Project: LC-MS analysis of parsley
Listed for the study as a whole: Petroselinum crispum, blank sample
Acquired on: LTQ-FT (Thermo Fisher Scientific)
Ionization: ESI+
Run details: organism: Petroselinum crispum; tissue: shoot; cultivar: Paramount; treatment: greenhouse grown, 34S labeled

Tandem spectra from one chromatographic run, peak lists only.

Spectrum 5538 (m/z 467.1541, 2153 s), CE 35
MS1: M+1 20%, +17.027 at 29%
137.0418 108
225.2140 145
287.2714 225
305.1656 999
320.1109 141
362.8224 152
380.2406 117
407.4826 124
421.0965 144
428.7759 110
429.7596 132
431.4517 288
449.4107 416
450.1962 804

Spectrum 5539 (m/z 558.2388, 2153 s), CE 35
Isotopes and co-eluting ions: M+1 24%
310.3522 292
342.9800 289
360.9775 991
365.3257 187
378.4267 999
379.1888 493
396.3130 291
408.1954 161
477.5767 119
511.7731 117
522.5765 188
540.3942 812
542.0872 152
548.3932 302

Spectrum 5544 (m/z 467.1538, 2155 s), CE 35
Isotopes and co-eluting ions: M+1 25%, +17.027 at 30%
247.2278 91
279.9528 87
293.2381 78
304.6787 390
333.8954 112
335.3921 133
352.3119 76
370.7732 65
388.9287 106
405.3138 291
423.4072 215
448.9907 999
450.2276 972
458.2342 100

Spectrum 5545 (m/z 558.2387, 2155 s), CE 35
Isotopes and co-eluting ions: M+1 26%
215.0485 108
273.1616 163
330.2186 116
343.1978 121
361.1920 637
378.7137 999
395.3263 125
396.2170 219
426.2146 244
442.9699 174
471.1835 128
504.1583 147
539.6214 472
540.2922 329

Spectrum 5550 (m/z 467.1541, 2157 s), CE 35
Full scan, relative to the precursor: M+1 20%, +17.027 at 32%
136.9478 189
224.0368 98
287.2401 117
305.0767 551
338.3744 95
374.9875 133
417.1319 136
421.3271 229
423.3636 167
439.1899 102
443.6571 183
449.2713 999
450.2710 306
458.5016 92

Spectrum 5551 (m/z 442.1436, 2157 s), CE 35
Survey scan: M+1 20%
424.1605 999
425.2692 104

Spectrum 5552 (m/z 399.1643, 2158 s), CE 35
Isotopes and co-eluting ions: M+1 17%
131.0027 169
162.9908 751
201.0612 190
219.0631 57
237.0345 999
244.1180 52
295.3167 46
337.3242 47
350.2611 76
355.2133 47
371.1090 62
381.2549 195
389.8675 41

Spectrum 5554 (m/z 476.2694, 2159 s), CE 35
146.9667 68
165.0375 75
279.0445 130
297.1195 999
308.9664 48

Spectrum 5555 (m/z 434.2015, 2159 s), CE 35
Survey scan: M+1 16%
209.1572 47
255.0429 46
271.0613 228
272.1700 999
318.6735 67
381.1380 63
398.6721 132
399.4237 57
415.9733 295
416.7304 134

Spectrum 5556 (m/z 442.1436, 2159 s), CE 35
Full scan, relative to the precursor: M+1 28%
424.1454 999
425.1571 156

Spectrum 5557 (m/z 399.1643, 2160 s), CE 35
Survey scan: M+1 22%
131.0322 317
163.0262 554
201.1314 97
219.1005 144
237.0848 999
246.3061 45
317.3848 53
333.0388 68
351.1599 42
381.2830 199
383.9940 106
389.7149 41

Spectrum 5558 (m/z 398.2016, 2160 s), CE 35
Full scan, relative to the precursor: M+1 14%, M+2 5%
234.2081 192
271.1708 120
272.9571 136
282.9400 252
291.1033 98
295.0689 387
297.0513 129
298.0048 106
316.8674 122
342.2099 98
350.0567 159
352.2524 205
380.1773 999
381.0916 130
